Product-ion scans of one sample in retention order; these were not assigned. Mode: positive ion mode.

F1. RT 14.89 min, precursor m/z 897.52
85.15: 31; 97.15: 38; 109.14: 32; 111.16: 24; 123.15: 47; 129.16: 70;
137.12: 86; 139.14: 44; 153.11: 25; 179.15: 61; 183.11: 24; 263.19: 94;
281.20: 25; 331.21: 100; 363.23: 53; 375.19: 44; 391.26: 47; 407.22: 92;
409.27: 23; 439.24: 23; 751.42: 26; 897.52: 44

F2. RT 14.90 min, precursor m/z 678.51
71.18: 6; 81.16: 12; 83.18: 10; 85.19: 10; 95.17: 23; 97.18: 9;
109.18: 16; 111.19: 6; 123.19: 10; 125.20: 4; 137.20: 7; 151.21: 4;
165.22: 1; 207.25: 2; 221.26: 1; 239.27: 1; 268.29: 10; 282.30: 3;
299.28: 4; 313.29: 4; 537.49: 100; 678.50: 26

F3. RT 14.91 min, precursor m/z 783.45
99.13: 19; 109.18: 28; 123.15: 27; 125.16: 16; 137.12: 69; 139.14: 25;
149.15: 19; 151.13: 17; 153.11: 21; 179.15: 29; 193.17: 13; 263.19: 100;
319.21: 13; 331.21: 37; 363.23: 17; 407.22: 23; 593.35: 15; 625.37: 18;
657.40: 17; 689.42: 15; 721.45: 30; 783.45: 29

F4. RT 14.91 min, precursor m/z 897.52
85.15: 28; 97.15: 41; 109.14: 27; 123.15: 49; 129.16: 66; 137.12: 85;
139.14: 41; 153.11: 25; 179.15: 56; 183.11: 28; 263.19: 100; 281.20: 32;
331.21: 100; 363.23: 60; 375.19: 41; 391.26: 47; 407.22: 94; 409.27: 28;
439.24: 26; 689.42: 24; 751.42: 28; 897.52: 45

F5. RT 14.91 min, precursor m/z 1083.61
263.19: 2; 331.21: 1; 893.52: 2; 1003.59: 5; 1021.60: 90; 1039.61: 16;
1065.59: 4; 1080.65: 2; 1083.60: 100

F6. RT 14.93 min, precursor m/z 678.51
69.17: 3; 71.19: 5; 81.16: 11; 83.18: 9; 85.19: 9; 95.17: 21;
97.18: 9; 109.18: 16; 111.19: 7; 123.19: 10; 125.20: 4; 137.20: 6;
151.21: 3; 165.22: 2; 207.25: 2; 221.26: 2; 268.29: 9; 282.30: 3;
299.28: 5; 313.29: 4; 537.49: 100; 678.50: 26

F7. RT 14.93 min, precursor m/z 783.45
99.13: 15; 109.18: 22; 123.15: 26; 125.16: 15; 135.14: 12; 137.12: 62;
139.14: 23; 149.15: 19; 151.13: 16; 153.11: 21; 179.15: 25; 247.16: 10;
263.19: 100; 331.21: 34; 363.23: 15; 407.22: 21; 593.35: 13; 625.37: 15;
657.40: 15; 689.42: 13; 721.45: 26; 783.45: 30

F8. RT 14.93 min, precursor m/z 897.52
85.15: 29; 97.15: 44; 109.14: 24; 123.15: 42; 129.16: 67; 137.12: 84;
139.14: 42; 153.11: 23; 179.15: 61; 183.11: 24; 263.19: 100; 281.20: 29;
331.21: 92; 363.23: 53; 375.19: 39; 391.26: 43; 407.22: 86; 439.24: 24;
471.26: 23; 689.42: 23; 751.42: 24; 897.51: 48

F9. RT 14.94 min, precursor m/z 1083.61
263.19: 1; 893.51: 2; 1003.59: 5; 1021.60: 84; 1039.61: 15; 1065.59: 4;
1080.65: 2; 1083.60: 100

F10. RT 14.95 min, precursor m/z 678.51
69.17: 3; 71.19: 6; 81.16: 12; 83.18: 10; 85.19: 10; 95.17: 22;
97.18: 10; 99.20: 2; 109.18: 16; 111.19: 7; 123.19: 11; 125.20: 4;
137.20: 7; 151.21: 3; 207.25: 2; 239.27: 2; 268.29: 11; 282.30: 3;
299.28: 5; 313.29: 5; 537.49: 100; 678.51: 25

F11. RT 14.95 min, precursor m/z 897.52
85.15: 27; 97.15: 40; 109.14: 27; 123.15: 50; 129.16: 63; 137.12: 91;
139.14: 45; 153.11: 23; 179.15: 57; 183.11: 27; 263.19: 100; 281.20: 29;
331.21: 100; 363.23: 54; 375.19: 44; 391.26: 49; 407.22: 92; 409.27: 24;
439.24: 26; 689.43: 25; 751.42: 27; 897.52: 43

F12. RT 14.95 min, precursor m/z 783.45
99.13: 18; 109.14: 25; 123.15: 27; 125.16: 19; 137.12: 66; 139.14: 23;
149.15: 19; 151.13: 14; 153.11: 19; 179.15: 26; 247.16: 11; 263.19: 100;
319.21: 11; 331.21: 33; 363.23: 16; 407.22: 22; 593.35: 14; 625.37: 15;
657.40: 17; 689.43: 14; 721.45: 30; 783.45: 32

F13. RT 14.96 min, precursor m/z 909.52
829.50: 1; 847.51: 100; 865.53: 16; 891.50: 2; 909.51: 44

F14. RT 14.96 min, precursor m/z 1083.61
263.19: 1; 893.52: 2; 1003.59: 5; 1021.60: 86; 1039.61: 15; 1065.59: 4;
1080.65: 2; 1083.60: 100

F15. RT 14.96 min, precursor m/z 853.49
69.17: 14; 85.15: 30; 97.15: 38; 109.14: 20; 111.16: 20; 123.15: 22;
129.16: 58; 179.16: 30; 193.17: 37; 263.19: 76; 281.20: 24; 301.20: 18;
319.21: 100; 351.23: 18; 363.20: 25; 391.26: 31; 413.23: 15; 445.25: 14;
613.37: 19; 707.40: 19; 725.41: 16; 853.49: 37

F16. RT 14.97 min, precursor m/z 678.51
69.17: 4; 71.19: 6; 81.16: 13; 83.18: 10; 85.19: 10; 95.17: 24;
97.18: 9; 109.18: 18; 111.19: 7; 123.19: 12; 125.20: 4; 137.20: 7;
151.21: 4; 207.25: 2; 221.26: 2; 239.27: 2; 268.29: 10; 282.30: 3;
299.28: 5; 313.29: 5; 537.49: 100; 678.51: 25

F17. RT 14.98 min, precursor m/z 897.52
85.15: 34; 97.15: 43; 109.14: 29; 111.16: 27; 123.15: 48; 129.16: 69;
137.12: 95; 139.14: 44; 179.16: 68; 183.11: 26; 263.19: 100; 281.20: 30;
331.21: 100; 363.23: 59; 375.19: 45; 391.26: 51; 407.22: 98; 409.27: 28;
439.24: 27; 471.27: 26; 751.42: 30; 897.52: 49

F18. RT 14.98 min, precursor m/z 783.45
99.13: 17; 109.14: 24; 123.15: 28; 125.16: 17; 137.12: 64; 139.14: 22;
149.16: 21; 151.13: 14; 153.11: 20; 179.16: 27; 193.17: 12; 245.19: 11;
263.19: 100; 331.21: 33; 363.23: 16; 407.22: 22; 593.35: 15; 625.37: 17;
657.40: 17; 689.42: 14; 721.45: 26; 783.45: 31

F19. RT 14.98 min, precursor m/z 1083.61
263.19: 1; 331.21: 1; 893.52: 2; 1003.59: 5; 1021.61: 76; 1039.61: 12;
1065.60: 5; 1080.66: 2; 1083.61: 100

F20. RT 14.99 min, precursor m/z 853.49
69.17: 14; 85.15: 27; 97.15: 33; 109.14: 17; 111.16: 18; 123.15: 20;
127.14: 20; 129.16: 53; 179.16: 27; 193.17: 30; 263.19: 67; 281.20: 23;
301.20: 25; 319.21: 100; 351.23: 17; 363.20: 30; 391.26: 34; 413.23: 17;
613.38: 20; 707.40: 19; 725.41: 14; 853.49: 31

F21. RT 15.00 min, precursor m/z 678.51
71.19: 7; 81.16: 12; 83.18: 11; 85.19: 10; 95.17: 23; 97.18: 9;
109.18: 17; 111.19: 7; 123.19: 11; 125.20: 3; 137.20: 7; 151.21: 4;
207.25: 2; 239.27: 2; 268.29: 9; 282.31: 3; 299.28: 5; 313.29: 4;
537.49: 100; 678.50: 25

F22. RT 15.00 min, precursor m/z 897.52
85.15: 31; 97.15: 41; 109.14: 28; 111.16: 23; 123.15: 48; 129.16: 63;
137.12: 89; 139.14: 48; 179.15: 62; 183.11: 27; 263.19: 96; 281.20: 30;
331.21: 99; 363.23: 55; 375.19: 44; 391.26: 49; 407.22: 100; 409.27: 28;
439.24: 28; 471.26: 24; 751.42: 29; 897.52: 46

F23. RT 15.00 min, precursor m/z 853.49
85.15: 26; 97.15: 35; 109.14: 17; 111.16: 16; 123.15: 17; 127.14: 21;
129.16: 52; 179.16: 26; 193.17: 34; 263.19: 62; 281.20: 22; 301.20: 22;
319.21: 100; 351.23: 16; 363.19: 27; 391.26: 35; 413.23: 16; 445.25: 16;
613.37: 18; 707.40: 18; 725.41: 16; 853.49: 30

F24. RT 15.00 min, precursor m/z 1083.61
263.19: 1; 331.21: 1; 893.52: 2; 1003.59: 5; 1021.60: 84; 1039.61: 13;
1065.60: 5; 1083.60: 100

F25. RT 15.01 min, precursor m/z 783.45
99.13: 17; 109.14: 25; 123.15: 28; 125.16: 16; 135.14: 12; 137.12: 63;
139.14: 24; 149.15: 23; 151.13: 16; 153.11: 19; 179.16: 26; 193.17: 11;
263.19: 100; 331.21: 34; 363.23: 14; 407.22: 19; 593.35: 13; 625.37: 18;
657.40: 16; 689.42: 14; 721.45: 31; 783.45: 32

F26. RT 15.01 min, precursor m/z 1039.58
263.19: 1; 849.49: 2; 867.51: 1; 959.57: 3; 977.58: 79; 995.59: 39;
1021.57: 4; 1039.58: 100

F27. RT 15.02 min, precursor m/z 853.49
69.17: 16; 85.15: 30; 97.15: 34; 109.14: 18; 111.16: 18; 123.15: 20;
127.14: 22; 129.16: 55; 179.16: 28; 193.17: 35; 263.19: 68; 281.20: 23;
301.20: 24; 319.21: 100; 351.23: 16; 363.20: 28; 391.26: 36; 413.23: 17;
445.25: 17; 613.37: 20; 707.40: 18; 853.49: 28

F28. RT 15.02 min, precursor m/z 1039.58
263.19: 2; 849.49: 2; 867.51: 1; 959.57: 3; 977.58: 76; 995.59: 36;
1021.57: 4; 1036.63: 1; 1039.58: 100

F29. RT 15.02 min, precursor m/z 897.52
85.15: 37; 97.15: 42; 109.14: 28; 123.15: 50; 129.16: 67; 137.12: 88;
139.14: 48; 179.16: 67; 183.11: 27; 263.19: 98; 281.20: 31; 331.21: 100;
363.23: 59; 375.19: 47; 391.26: 55; 407.22: 98; 409.27: 29; 439.24: 27;
471.26: 27; 689.42: 26; 751.42: 28; 897.52: 50

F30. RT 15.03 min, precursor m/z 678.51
81.16: 9; 83.18: 8; 85.19: 9; 95.17: 21; 97.18: 8; 109.18: 14;
111.19: 7; 123.19: 9; 137.20: 6; 151.21: 3; 207.25: 1; 239.27: 2;
268.29: 9; 299.28: 4; 313.30: 4; 537.49: 100; 678.50: 27

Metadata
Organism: Streptomyces sp.
This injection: material: culture supernatant and cell pellet extract; medium: R5A; time: 12 days; strain: SCSIO 001680 (strain 63); method: positive mode LC-MS/MS
Data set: Streptomyces sp. SCSIO 001680 associated with nudibranch
